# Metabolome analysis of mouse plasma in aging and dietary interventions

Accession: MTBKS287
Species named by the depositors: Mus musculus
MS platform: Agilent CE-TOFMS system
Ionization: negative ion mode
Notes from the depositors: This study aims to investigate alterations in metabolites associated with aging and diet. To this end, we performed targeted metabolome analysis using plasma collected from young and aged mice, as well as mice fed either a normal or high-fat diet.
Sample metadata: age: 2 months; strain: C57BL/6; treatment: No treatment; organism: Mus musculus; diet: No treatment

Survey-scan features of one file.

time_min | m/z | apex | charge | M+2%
7.19 | 121.766 | 1.6e3 | - | -
7.21 | 60.130 | 9.2e3 | - | -
7.21 | 60.311 | 5.4e3 | - | -
7.21 | 60.387 | 4.9e3 | - | -
7.21 | 134.047 | 1.9e3 | - | -
7.22 | 60.664 | 3.6e3 | - | -
7.24 | 60.089 | 1.1e4 | - | -
7.24 | 58.634 | 4.0e3 | - | -
7.24 | 61.281 | 2.3e3 | - | -
7.24 | 118.648 | 1.9e3 | - | -
7.25 | 59.979 | 1.4e4 | - | -
7.25 | 92.246 | 3.0e3 | - | -
7.26 | 119.732 | 1.2e4 | - | -
7.26 | 62.028 | 2.8e3 | - | -
7.26 | 682.031 | 1.8e3 | - | -
7.28 | 120.173 | 8.1e3 | - | -
7.28 | 60.166 | 7.4e3 | - | -
7.28 | 61.710 | 1.6e3 | - | -
7.29 | 60.519 | 4.1e3 | - | -
7.29 | 60.809 | 2.9e3 | - | -
7.29 | 134.044 | 2.3e3 | - | -
7.29 | 118.363 | 2.2e3 | - | -
7.30 | 120.243 | 6.3e3 | - | -
7.30 | 60.329 | 5.5e3 | - | -
7.30 | 58.825 | 4.3e3 | - | -
7.30 | 118.616 | 2.0e3 | - | -
7.31 | 58.865 | 4.3e3 | - | -
7.31 | 58.660 | 4.2e3 | - | -
7.31 | 60.713 | 3.3e3 | - | -
7.32 | 59.983 | 1.3e4 | - | -
7.32 | 60.184 | 7.4e3 | - | -
7.32 | 60.279 | 5.8e3 | - | -
7.32 | 120.600 | 3.8e3 | - | -
7.34 | 61.172 | 2.7e3 | - | -
7.34 | 118.806 | 1.7e3 | - | -
7.34 | 92.560 | 1.5e3 | - | -
7.34 | 77.023 | 1.4e3 | - | -
7.35 | 60.093 | 1.0e4 | - | -
7.35 | 120.460 | 4.4e3 | - | -
7.35 | 118.287 | 2.3e3 | - | -
7.36 | 58.807 | 4.2e3 | - | -
7.36 | 118.965 | 1.8e3 | - | -
7.36 | 194.989 | 1.4e3 | - | -
7.38 | 59.873 | 8.8e3 | - | -
7.38 | 60.963 | 2.5e3 | - | -
7.38 | 118.047 | 1.9e3 | - | -
7.39 | 58.700 | 4.5e3 | - | -
7.41 | 92.403 | 1.9e3 | - | -
7.41 | 61.614 | 1.8e3 | - | -
7.42 | 60.166 | 7.6e3 | - | -
7.42 | 92.147 | 7.2e3 | - | -
7.42 | 121.278 | 2.4e3 | - | -
7.42 | 118.540 | 2.1e3 | - | -
7.43 | 58.785 | 4.4e3 | - | -
7.43 | 134.048 | 1.9e3 | - | -
7.44 | 122.042 | 2.9e3 | - | -
7.44 | 92.292 | 2.7e3 | - | -
7.44 | 121.650 | 1.7e3 | - | -
7.45 | 60.211 | 6.8e3 | - | -
7.45 | 60.813 | 3.1e3 | - | -
7.45 | 121.689 | 1.7e3 | - | -
7.46 | 59.979 | 1.3e4 | - | -
7.48 | 60.718 | 3.2e3 | - | -
7.49 | 60.401 | 4.8e3 | - | -
7.50 | 98.964 | 4.2e3 | - | -
7.50 | 61.413 | 2.1e3 | - | -
7.50 | 61.856 | 1.4e3 | - | -
7.51 | 61.747 | 1.6e3 | - | -
7.52 | 58.879 | 4.1e3 | - | -
7.54 | 61.190 | 2.3e3 | - | -
7.54 | 62.025 | 2.2e3 | - | -
7.54 | 61.788 | 1.7e3 | - | -
7.55 | 60.347 | 5.3e3 | - | -
7.55 | 118.964 | 1.9e3 | - | -
7.56 | 61.911 | 1.4e3 | - | -
7.58 | 96.975 | 1.4e4 | - | -
7.59 | 59.914 | 8.3e3 | - | -
7.59 | 137.048 | 1.5e3 | - | -
7.60 | 120.486 | 4.4e3 | - | -
7.60 | 92.364 | 2.2e3 | - | -
7.61 | 119.828 | 9.1e3 | - | -
7.61 | 120.908 | 2.8e3 | - | -
7.61 | 60.900 | 2.7e3 | - | -
7.62 | 92.133 | 7.7e3 | - | -
7.62 | 60.510 | 4.1e3 | - | -
7.62 | 61.090 | 3.4e3 | - | -
7.62 | 60.718 | 3.2e3 | - | -
7.63 | 60.618 | 3.6e3 | - | -
7.63 | 92.191 | 3.5e3 | - | -
7.63 | 92.325 | 2.6e3 | - | -
7.64 | 60.311 | 5.6e3 | - | -
7.64 | 121.176 | 2.7e3 | - | -
7.67 | 62.025 | 2.1e3 | - | -
7.67 | 118.680 | 1.8e3 | - | -
7.68 | 61.109 | 2.7e3 | - | -
7.68 | 122.047 | 2.7e3 | - | -
7.69 | 60.392 | 4.9e3 | - | -
7.69 | 60.410 | 4.8e3 | - | -
7.71 | 119.848 | 8.6e3 | - | -
7.71 | 121.458 | 1.9e3 | - | -
7.71 | 61.838 | 1.5e3 | - | -
7.72 | 60.320 | 5.5e3 | - | -
7.72 | 120.811 | 3.1e3 | - | -
7.72 | 121.869 | 1.6e3 | - | -
7.73 | 120.319 | 5.4e3 | - | -
7.73 | 118.641 | 2.0e3 | - | -
7.73 | 118.597 | 1.9e3 | - | -
7.74 | 60.184 | 7.1e3 | - | -
7.75 | 121.650 | 1.7e3 | - | -
7.80 | 59.983 | 1.3e4 | - | -
7.81 | 61.163 | 2.5e3 | - | -
7.81 | 62.028 | 2.4e3 | - | -
7.81 | 61.527 | 1.8e3 | - | -
7.82 | 62.024 | 2.4e3 | - | -
7.82 | 121.374 | 2.1e3 | - | -
7.82 | 61.646 | 1.8e3 | - | -
7.84 | 61.090 | 3.1e3 | - | -
7.84 | 61.236 | 2.4e3 | - | -
7.84 | 128.999 | 1.7e3 | - | -
7.87 | 61.995 | 4.5e3 | - | -
7.87 | 118.857 | 1.6e3 | - | -
7.87 | 655.986 | 1.5e3 | - | -
7.88 | 120.345 | 5.3e3 | - | -
7.89 | 59.716 | 1.3e4 | - | -
7.89 | 61.838 | 1.4e3 | - | -
7.90 | 61.637 | 1.7e3 | - | -
7.90 | 61.683 | 1.6e3 | - | -
7.91 | 92.471 | 1.7e3 | - | -
7.92 | 118.198 | 2.2e3 | - | -
7.93 | 59.983 | 1.4e4 | - | -
7.93 | 120.773 | 3.0e3 | - | -
7.93 | 61.135 | 2.6e3 | - | -
7.93 | 118.325 | 2.2e3 | - | -
7.94 | 120.173 | 8.2e3 | - | -
7.94 | 60.166 | 7.3e3 | - | -
7.94 | 92.493 | 1.7e3 | - | -
7.95 | 60.315 | 5.6e3 | - | -
7.95 | 120.384 | 4.8e3 | - | -
7.95 | 58.967 | 4.7e3 | - | -
7.95 | 58.812 | 4.5e3 | - | -
7.95 | 60.582 | 3.9e3 | - | -
7.95 | 61.190 | 2.4e3 | - | -
7.97 | 92.191 | 3.4e3 | - | -
7.97 | 92.269 | 2.6e3 | - | -
7.98 | 92.147 | 7.5e3 | - | -
7.98 | 61.747 | 1.6e3 | - | -
7.99 | 118.224 | 2.1e3 | - | -
7.99 | 655.993 | 1.7e3 | - | -
8.00 | 60.936 | 2.5e3 | - | -
8.01 | 60.437 | 4.6e3 | - | -
8.02 | 119.899 | 7.7e3 | - | -
8.02 | 120.435 | 4.6e3 | - | -
8.03 | 60.166 | 7.3e3 | - | -
8.04 | 96.970 | 1.3e4 | - | -
8.04 | 59.946 | 8.0e3 | - | -
8.04 | 60.641 | 3.5e3 | - | -
8.04 | 92.219 | 3.2e3 | - | -
8.04 | 134.048 | 1.8e3 | - | -
8.05 | 58.563 | 3.2e3 | - | -
8.07 | 120.173 | 7.6e3 | - | -
8.07 | 91.038 | 2.8e3 | - | -
8.07 | 77.021 | 2.4e3 | - | -
8.07 | 121.310 | 2.4e3 | - | -
8.07 | 118.154 | 2.1e3 | - | -
8.08 | 60.184 | 7.1e3 | - | -
8.08 | 120.638 | 3.7e3 | - | -
8.08 | 118.515 | 2.0e3 | - | -
8.08 | 655.993 | 1.7e3 | - | -
8.09 | 61.327 | 2.1e3 | - | -
8.10 | 60.487 | 4.4e3 | - | -
8.10 | 60.709 | 3.2e3 | - | -
8.11 | 62.033 | 2.4e3 | - | -
8.12 | 121.766 | 1.5e3 | - | -
8.13 | 61.995 | 4.5e3 | - | -
8.13 | 60.750 | 3.4e3 | - | -
8.13 | 61.309 | 2.1e3 | - | -
8.13 | 134.044 | 1.7e3 | - | -
8.14 | 121.176 | 2.5e3 | - | -
8.14 | 121.843 | 1.5e3 | - | -
8.16 | 58.740 | 4.4e3 | - | -
8.16 | 120.664 | 3.2e3 | - | -
8.16 | 121.920 | 1.5e3 | - | -
8.17 | 60.646 | 3.4e3 | - | -
8.17 | 120.728 | 3.1e3 | - | -
8.17 | 121.676 | 1.7e3 | - | -
8.19 | 59.983 | 1.3e4 | - | -
8.19 | 60.464 | 4.7e3 | - | -
8.19 | 61.227 | 2.4e3 | - | -
8.19 | 128.995 | 1.8e3 | - | -
8.20 | 118.420 | 2.1e3 | - | -
8.21 | 120.786 | 3.0e3 | - | -
8.21 | 120.875 | 2.8e3 | - | -
8.21 | 61.518 | 1.9e3 | - | -
8.21 | 118.933 | 1.8e3 | - | -
8.21 | 121.914 | 1.5e3 | - | -
8.23 | 80.976 | 2.7e3 | - | -
8.23 | 134.048 | 1.8e3 | - | -
8.24 | 120.364 | 5.1e3 | - | -
8.24 | 120.626 | 3.4e3 | - | -
8.24 | 91.038 | 1.6e3 | - | -
8.26 | 121.586 | 1.8e3 | - | -
8.27 | 59.979 | 1.3e4 | - | -
8.27 | 60.609 | 3.7e3 | - | -
8.27 | 92.191 | 3.5e3 | - | -
8.27 | 118.350 | 2.0e3 | - | -
8.27 | 61.884 | 1.5e3 | - | -
8.29 | 60.093 | 1.0e4 | - | -
8.31 | 119.988 | 6.7e3 | - | -
8.32 | 61.363 | 2.0e3 | - | -
8.32 | 61.624 | 1.6e3 | - | -
8.33 | 58.577 | 3.6e3 | - | -
8.33 | 121.279 | 2.2e3 | - | -
8.34 | 59.918 | 8.3e3 | - | -
8.34 | 61.509 | 2.0e3 | - | -
8.38 | 118.116 | 2.0e3 | - | -
8.38 | 118.173 | 2.0e3 | - | -
8.38 | 681.036 | 1.8e3 | - | -
8.38 | 128.999 | 1.8e3 | - | -
8.38 | 61.829 | 1.5e3 | - | -
8.39 | 59.842 | 9.7e3 | - | -
8.39 | 58.590 | 3.7e3 | - | -
8.39 | 61.090 | 3.1e3 | - | -
8.39 | 61.140 | 2.5e3 | - | -
8.39 | 61.619 | 1.7e3 | - | -
8.39 | 73.030 | 1.6e3 | - | -
8.40 | 120.203 | 7.8e3 | - | -
8.41 | 61.454 | 1.8e3 | - | -
8.41 | 61.706 | 1.6e3 | - | -
8.42 | 61.190 | 2.4e3 | - | -
8.43 | 118.831 | 1.8e3 | - | -
8.44 | 120.830 | 2.9e3 | - | -
8.44 | 118.584 | 2.0e3 | - | -
8.44 | 121.445 | 1.9e3 | - | -
8.46 | 60.121 | 9.2e3 | - | -
8.46 | 121.554 | 1.8e3 | - | -
8.47 | 119.899 | 7.6e3 | - | -
8.48 | 120.173 | 7.5e3 | - | -
8.48 | 60.988 | 6.0e3 | - | -
8.48 | 92.191 | 3.7e3 | - | -
8.49 | 61.359 | 2.1e3 | - | -
8.49 | 106.021 | 1.6e3 | - | -
8.50 | 60.184 | 6.9e3 | - | -
8.50 | 60.283 | 5.9e3 | - | -
8.51 | 58.972 | 4.6e3 | - | -
8.51 | 61.090 | 3.0e3 | - | -
8.51 | 121.170 | 2.4e3 | - | -
8.51 | 92.364 | 2.3e3 | - | -
8.51 | 61.527 | 1.9e3 | - | -
8.51 | 92.510 | 1.5e3 | - | -
8.52 | 59.979 | 1.3e4 | - | -
8.52 | 59.743 | 1.2e4 | - | -
8.52 | 92.145 | 7.6e3 | - | -
8.52 | 92.314 | 2.4e3 | - | -
8.52 | 121.522 | 1.9e3 | - | -
8.52 | 62.058 | 1.4e3 | - | -
8.53 | 92.336 | 2.3e3 | - | -
8.53 | 61.911 | 1.4e3 | - | -
8.54 | 119.988 | 6.6e3 | - | -
8.54 | 121.650 | 1.6e3 | - | -
8.56 | 60.166 | 7.1e3 | - | -
8.56 | 58.883 | 4.4e3 | - | -
8.56 | 121.708 | 1.6e3 | - | -
8.57 | 58.683 | 4.1e3 | - | -
8.57 | 120.773 | 3.0e3 | - | -
8.57 | 118.419 | 2.0e3 | - | -
8.59 | 96.970 | 1.3e4 | - | -
8.60 | 58.714 | 4.2e3 | - | -
8.60 | 60.564 | 3.9e3 | - | -
8.60 | 122.043 | 2.5e3 | - | -
8.60 | 61.600 | 1.7e3 | - | -
8.61 | 60.446 | 4.3e3 | - | -
8.62 | 59.983 | 1.2e4 | - | -
8.62 | 58.816 | 4.4e3 | - | -
8.62 | 60.849 | 2.7e3 | - | -
8.62 | 118.173 | 2.1e3 | - | -
8.63 | 61.674 | 1.6e3 | - | -
8.64 | 121.804 | 1.6e3 | - | -
8.66 | 59.725 | 1.2e4 | - | -
8.66 | 61.090 | 3.1e3 | - | -
8.67 | 92.132 | 7.7e3 | - | -
8.67 | 121.176 | 2.5e3 | - | -
8.67 | 118.793 | 1.6e3 | - | -
8.68 | 121.464 | 1.9e3 | - | -
8.68 | 655.991 | 1.9e3 | - | -
8.69 | 128.999 | 1.8e3 | - | -
8.70 | 58.758 | 4.3e3 | - | -
8.70 | 118.831 | 1.7e3 | - | -
8.71 | 61.468 | 1.9e3 | - | -
8.71 | 134.044 | 1.8e3 | - | -
8.71 | 95.997 | 1.4e3 | - | -
8.72 | 67.968 | 6.4e3 | - | -
8.73 | 58.483 | 2.0e3 | - | -
8.73 | 128.995 | 1.6e3 | - | -
8.77 | 655.984 | 1.5e3 | - | -
8.78 | 98.968 | 5.1e3 | - | -
8.79 | 69.964 | 3.1e3 | - | -
8.80 | 124.983 | 4.1e3 | - | -
8.80 | 62.259 | 1.5e3 | - | -
8.82 | 121.567 | 1.8e3 | - | -
8.83 | 58.937 | 5.1e3 | - | -
8.83 | 61.281 | 2.4e3 | - | -
8.83 | 121.894 | 1.4e3 | - | -
8.85 | 58.714 | 4.5e3 | - | -
8.85 | 112.988 | 1.8e3 | - | -
8.85 | 682.023 | 1.5e3 | - | -
8.86 | 60.202 | 7.0e3 | - | -
8.86 | 134.043 | 2.0e3 | - | -
8.87 | 121.856 | 1.5e3 | - | -
8.88 | 118.299 | 2.3e3 | - | -
8.88 | 118.186 | 2.3e3 | - | -
8.88 | 118.933 | 2.0e3 | - | -
8.89 | 59.983 | 1.3e4 | - | -
8.90 | 58.910 | 4.5e3 | - | -
8.91 | 59.979 | 1.3e4 | - | -
8.91 | 120.479 | 4.6e3 | - | -
8.91 | 92.191 | 3.4e3 | - | -
8.91 | 60.754 | 3.3e3 | - | -
8.91 | 118.755 | 2.0e3 | - | -
8.92 | 59.842 | 1.0e4 | - | -
8.92 | 110.973 | 6.6e3 | - | -
8.93 | 118.211 | 2.2e3 | - | -
8.93 | 92.549 | 1.6e3 | - | -
8.95 | 120.217 | 6.7e3 | - | -
8.95 | 122.047 | 2.8e3 | - | -
8.95 | 208.945 | 2.1e3 | - | -
8.96 | 59.761 | 1.2e4 | - | -
8.96 | 206.927 | 2.2e3 | - | -
8.96 | 61.737 | 1.7e3 | - | -
8.97 | 59.864 | 9.4e3 | - | -
8.97 | 98.957 | 5.9e3 | - | -
8.97 | 196.920 | 5.1e3 | - | -
8.97 | 124.952 | 4.7e3 | - | -
8.97 | 58.897 | 4.7e3 | - | -
8.97 | 79.956 | 2.5e3 | - | -
8.98 | 118.958 | 1.9e3 | - | -
8.99 | 134.047 | 2.0e3 | - | -
8.99 | 118.984 | 1.8e3 | - | -
9.00 | 60.573 | 4.0e3 | - | -
9.00 | 120.997 | 2.7e3 | - | -
9.00 | 121.253 | 2.4e3 | - | -
9.00 | 118.274 | 2.3e3 | - | -
9.00 | 121.856 | 1.6e3 | - | -
9.00 | 122.093 | 1.5e3 | - | -
9.01 | 137.048 | 1.6e3 | - | -
9.02 | 60.383 | 5.1e3 | - | -
9.03 | 61.322 | 2.3e3 | - | -
9.03 | 92.381 | 2.1e3 | - | -
9.03 | 61.921 | 1.5e3 | - | -
9.03 | 194.989 | 1.5e3 | - | -
9.05 | 60.093 | 1.1e4 | - | -
9.06 | 92.510 | 1.6e3 | - | -
9.07 | 61.765 | 1.6e3 | - | -
9.08 | 60.659 | 3.6e3 | - | -
9.08 | 60.772 | 3.2e3 | - | -
9.08 | 61.345 | 2.2e3 | - | -
9.08 | 121.599 | 1.8e3 | - | -
9.09 | 60.166 | 7.3e3 | - | -
9.09 | 60.945 | 2.9e3 | - | -
9.10 | 60.600 | 4.0e3 | - | -
9.10 | 120.754 | 3.5e3 | - | -
9.10 | 121.496 | 2.0e3 | - | -
9.11 | 92.364 | 2.2e3 | - | -
9.15 | 92.408 | 2.0e3 | - | -
9.15 | 137.048 | 1.6e3 | - | -
9.16 | 92.173 | 4.0e3 | - | -
9.16 | 682.022 | 1.9e3 | - | -
9.16 | 77.026 | 1.5e3 | - | -
9.16 | 75.983 | 1.5e3 | - | -
9.17 | 59.914 | 8.4e3 | - | -
9.19 | 59.983 | 1.3e4 | - | -
9.19 | 61.090 | 3.4e3 | - | -
9.20 | 120.933 | 2.8e3 | - | -
9.21 | 61.500 | 1.8e3 | - | -
9.21 | 118.781 | 1.7e3 | - | -
9.22 | 120.173 | 8.1e3 | - | -
9.22 | 58.772 | 4.4e3 | - | -
9.22 | 120.613 | 3.9e3 | - | -
9.22 | 682.030 | 1.9e3 | - | -
9.24 | 75.980 | 1.9e3 | - | -
9.25 | 60.203 | 6.9e3 | - | -
9.25 | 121.253 | 2.3e3 | - | -
9.25 | 121.342 | 2.3e3 | - | -
9.25 | 194.984 | 1.8e3 | - | -
9.26 | 60.764 | 3.0e3 | - | -
9.27 | 121.452 | 2.0e3 | - | -
9.27 | 96.970 | 2.0e3 | - | -
9.27 | 61.811 | 1.6e3 | - | -
9.28 | 92.132 | 7.4e3 | - | -
9.28 | 60.709 | 3.3e3 | - | -
9.28 | 121.304 | 2.2e3 | - | -
9.29 | 60.093 | 1.1e4 | - | -
9.29 | 60.559 | 4.1e3 | - | -
9.29 | 61.482 | 1.8e3 | - | -
9.30 | 59.955 | 7.9e3 | - | -
9.30 | 120.204 | 7.7e3 | - | -
9.31 | 194.989 | 1.5e3 | - | -
9.32 | 77.995 | 2.9e3 | - | -
9.32 | 121.279 | 2.4e3 | - | -
9.34 | 120.460 | 4.6e3 | - | -
9.34 | 58.603 | 3.7e3 | - | -
